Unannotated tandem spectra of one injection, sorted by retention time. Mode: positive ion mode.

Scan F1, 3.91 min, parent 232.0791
232.079  1.000 | 123.053  0.027 | 89.918  0.023 | 134.952  0.022

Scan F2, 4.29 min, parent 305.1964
188.071  1.000 | 247.144  0.447 | 189.074  0.235 | 146.060  0.192 | 248.147  0.146 | 148.056  0.033 | 148.990  0.032 | 121.904  0.030

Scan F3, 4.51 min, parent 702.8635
226.952  1.000 | 158.964  0.536 | 90.977  0.394 | 362.927  0.210 | 430.915  0.052 | 294.939  0.051 | 227.955  0.035

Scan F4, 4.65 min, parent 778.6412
122.924  1.000 | 206.886  0.820 | 290.845  0.573 | 274.873  0.102 | 190.912  0.085 | 499.079  0.083 | 210.095  0.064 | 78.959  0.062 | 89.060  0.060 | 194.017  0.053

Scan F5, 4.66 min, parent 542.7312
122.924  1.000 | 206.886  0.652 | 290.846  0.146

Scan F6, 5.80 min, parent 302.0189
112.099  1.000 | 217.027  0.203 | 302.018  0.162 | 172.029  0.126 | 99.092  0.108 | 114.935  0.088 | 113.103  0.077 | 212.025  0.077 | 174.009  0.075 | 157.006  0.072 | 243.006  0.071 | 229.999  0.070 | 132.945  0.065 | 90.948  0.044 | 186.045  0.043 | 97.076  0.042 | 162.009  0.041 | 130.966  0.040

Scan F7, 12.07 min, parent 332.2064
149.060  1.000 | 275.109  0.270 | 104.138  0.124 | 300.886  0.121

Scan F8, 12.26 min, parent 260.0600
260.060  1.000 | 200.987  0.283 | 172.992  0.269 | 118.041  0.045 | 79.925  0.023

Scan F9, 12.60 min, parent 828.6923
264.268  1.000 | 184.073  0.381 | 265.272  0.180 | 630.618  0.168 | 252.268  0.157 | 631.621  0.106 | 648.628  0.057 | 282.279  0.048 | 86.097  0.038 | 292.301  0.037 | 649.630  0.036 | 618.618  0.032

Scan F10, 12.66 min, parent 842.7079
264.268  1.000 | 184.073  0.379 | 644.634  0.199 | 252.269  0.136 | 265.272  0.123 | 292.300  0.114 | 282.280  0.062 | 89.060  0.044 | 662.646  0.039 | 645.636  0.038 | 253.271  0.035 | 278.285  0.032 | 506.382  0.032 | 80.055  0.026 | 95.086  0.026

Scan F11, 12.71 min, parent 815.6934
184.073  1.000 | 264.268  0.171 | 265.272  0.116 | 86.096  0.084 | 617.603  0.049 | 185.077  0.044 | 125.000  0.041 | 252.269  0.032 | 253.271  0.021

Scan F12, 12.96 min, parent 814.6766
264.268  1.000 | 184.073  0.557 | 265.272  0.181 | 252.268  0.177 | 616.601  0.164 | 617.603  0.124 | 282.278  0.044 | 455.194  0.039 | 86.097  0.038 | 251.115  0.035 | 351.112  0.034 | 81.070  0.030

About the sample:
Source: Homo sapiens
Acquired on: Q Exactive
Study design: Sputum methanol extracts from cystic fibrosis patients treated with tobramycin were analysed by HILIC LC-MS/MS to detect tobramycin and its metabolites. Some patients had Aspergillus reads in oxygen experiments and others did not. Each patient has five replicate injections.
Treatment: tobramycin
Material: sputum
Aspergillus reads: present
Clinical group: cystic fibrosis
Extract: methanol, then water/methanol 4:1
Method: HILIC positive DDA Q Exactive
Title: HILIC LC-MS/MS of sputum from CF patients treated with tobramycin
